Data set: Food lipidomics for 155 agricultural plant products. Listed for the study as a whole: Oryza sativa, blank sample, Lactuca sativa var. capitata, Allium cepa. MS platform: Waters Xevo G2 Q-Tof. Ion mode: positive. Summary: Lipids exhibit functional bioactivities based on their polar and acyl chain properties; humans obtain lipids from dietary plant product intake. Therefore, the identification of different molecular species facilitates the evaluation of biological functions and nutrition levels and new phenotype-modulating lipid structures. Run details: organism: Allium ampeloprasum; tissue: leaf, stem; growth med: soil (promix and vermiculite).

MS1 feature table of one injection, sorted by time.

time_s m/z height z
403 895.541 6.2e2 -
403 712.491 4.6e2 -
403 760.586 4.0e2 -
403 751.638 3.5e2 -
403 787.603 3.1e2 -
403 842.658 3.0e2 -
403 427.373 2.9e2 -
403 898.721 9.3e2 -
403 414.302 6.4e2 -
403 907.501 5.3e2 -
403 391.284 1.4e3 -
403 760.573 5.7e2 -
403 149.927 5.4e2 -
403 392.277 4.9e2 -
403 874.639 4.7e2 -
403 720.643 5.6e2 -
403 721.646 5.4e2 -
403 1464.019 4.9e2 -
403 873.649 4.7e2 -
404 543.492 5.2e2 1
404 859.675 4.4e2 -
404 566.563 3.6e2 -
405 690.514 9.8e2 -
405 907.522 5.3e2 1
405 899.744 4.0e2 -
405 279.150 3.0e2 -
405 892.535 1.2e3 -
405 279.159 4.8e2 -
405 129.102 4.3e2 -
406 872.649 1.2e3 -
406 688.479 6.7e2 -
406 873.620 6.5e2 -
406 392.288 4.8e2 -
406 569.415 3.1e2 -
407 750.625 9.4e2 -
407 170.127 8.0e2 -
407 614.552 7.0e2 1
407 698.643 6.8e2 -
407 973.672 3.3e2 -
407 209.079 3.1e2 -
408 437.472 1.3e3 -
408 807.540 1.1e3 1
409 436.487 9.4e2 -
409 857.521 7.7e2 -
409 844.595 5.9e2 -
409 780.556 4.0e2 -
409 700.638 3.8e2 -
409 747.621 3.4e2 -
409 572.542 2.7e2 -
410 806.536 7.1e2 -
410 338.344 5.3e2 -
410 1470.930 3.2e2 -
411 870.701 1.1e3 -
411 553.436 6.3e2 -
411 688.498 5.2e2 1
411 660.634 3.1e2 -
412 118.087 3.6e2 -
412 438.477 3.6e2 -
412 715.500 2.9e2 -
412 1471.961 2.9e2 -
412 906.263 1.0e3 1
412 1035.829 6.8e2 -
412 887.583 3.1e2 -
413 972.531 1.2e3 1
413 782.578 8.3e2 -
413 487.277 8.2e2 -
413 1469.961 7.9e2 -
413 485.766 1.3e3 -
413 714.510 8.9e2 -
413 552.412 6.0e2 -
413 722.695 4.9e2 -
413 609.602 4.8e2 -
413 413.790 2.8e2 -
414 758.561 1.4e3 -
414 898.721 1.3e3 -
414 486.766 1.1e3 -
414 970.527 1.0e3 -
414 756.551 7.8e2 -
414 723.697 6.2e2 -
414 1463.955 5.2e2 -
414 595.494 4.5e2 -
414 716.506 3.4e2 -
414 552.423 4.4e2 -
415 807.675 8.0e2 -
415 486.272 7.4e2 -
415 586.559 5.8e2 -
415 1010.863 5.3e2 -
415 924.669 5.1e2 -
415 767.656 4.4e2 -
415 786.597 3.8e2 1
415 886.616 3.6e2 -
415 908.503 3.2e2 -
416 756.541 5.4e2 1
416 1447.953 1.1e3 -
416 873.614 1.1e3 -
416 899.733 8.1e2 -
416 1469.943 6.4e2 -
416 1448.936 6.1e2 -
416 871.698 5.8e2 -
416 872.730 4.8e2 -
416 912.759 4.2e2 -
416 611.613 3.4e2 -
416 1470.929 3.2e2 1
417 874.753 7.1e2 -
417 909.549 6.2e2 -
417 241.200 4.1e2 -
417 712.482 2.8e2 -
417 190.959 7.1e2 -
417 714.494 7.1e2 -
417 857.484 5.1e2 -
417 975.826 4.3e2 -
417 782.570 1.3e3 -
417 893.559 1.1e3 -
417 747.602 8.1e2 -
417 610.599 7.7e2 -
417 188.963 7.6e2 -
417 759.573 7.5e2 1
417 553.438 6.8e2 1
417 716.522 6.7e2 -
417 975.808 4.7e2 -
417 609.631 4.4e2 -
417 1470.967 2.7e2 -
418 580.460 9.6e2 -
418 398.311 6.3e2 -
418 847.292 5.5e2 -
418 697.479 3.4e2 -
418 568.427 2.9e2 -
418 1012.867 5.4e2 -
418 413.800 4.4e2 -
418 886.752 4.2e2 1
418 171.145 3.7e2 -
418 873.578 1.1e3 1
418 780.554 8.2e2 1
418 884.716 6.6e2 -
418 714.652 5.4e2 -
418 551.430 4.4e2 -
418 976.823 3.7e2 -
418 575.502 3.6e2 -
418 129.105 3.6e2 -
418 550.420 3.1e2 -
418 609.524 2.9e2 -
418 1010.852 1.1e3 -
418 860.663 4.3e2 -
418 715.498 4.1e2 -
419 338.338 6.3e2 -
419 892.534 5.9e2 -
419 898.690 4.6e2 -
419 844.599 3.9e2 -
419 873.651 3.6e2 -
419 661.651 3.4e2 -
419 885.546 3.3e2 -
419 688.503 3.0e2 -
419 649.600 1.1e3 -
419 848.292 8.7e2 1
419 715.653 4.0e2 -
419 207.162 3.0e2 -
419 731.698 2.9e2 -
419 792.549 2.7e2 -
419 610.614 6.8e2 1
419 593.602 6.6e2 -
419 1448.940 4.9e2 -
419 760.591 4.3e2 1
419 783.557 4.2e2 -
419 537.445 3.9e2 -
419 872.706 3.5e2 -
419 279.154 3.0e2 -
419 724.670 1.1e3 -
419 885.713 7.7e2 -
419 895.548 6.9e2 -
419 167.031 6.2e2 -
419 1471.960 6.2e2 -
419 787.592 3.6e2 -
420 743.522 9.6e2 -
420 1448.976 6.6e2 -
420 871.684 4.3e2 -
420 781.549 4.1e2 -
420 452.483 3.2e2 -
420 894.590 3.1e2 -
420 595.484 9.7e2 -
420 884.697 6.2e2 -
420 171.151 3.5e2 -
420 636.641 1.4e3 -
420 898.731 9.2e2 -
420 688.488 6.4e2 -
420 468.524 5.6e2 -
420 1451.948 3.7e2 -
420 745.526 9.0e2 -
420 782.537 7.2e2 -
420 1463.983 4.9e2 -
420 806.746 3.8e2 -
420 744.527 3.7e2 -
421 656.636 1.1e3 -
421 907.516 5.3e2 -
421 697.483 3.3e2 -
421 1472.926 3.0e2 -
421 392.280 2.8e2 -
422 1440.982 4.6e2 -
422 600.546 3.1e2 -
422 982.803 3.0e2 -
422 793.593 3.0e2 -
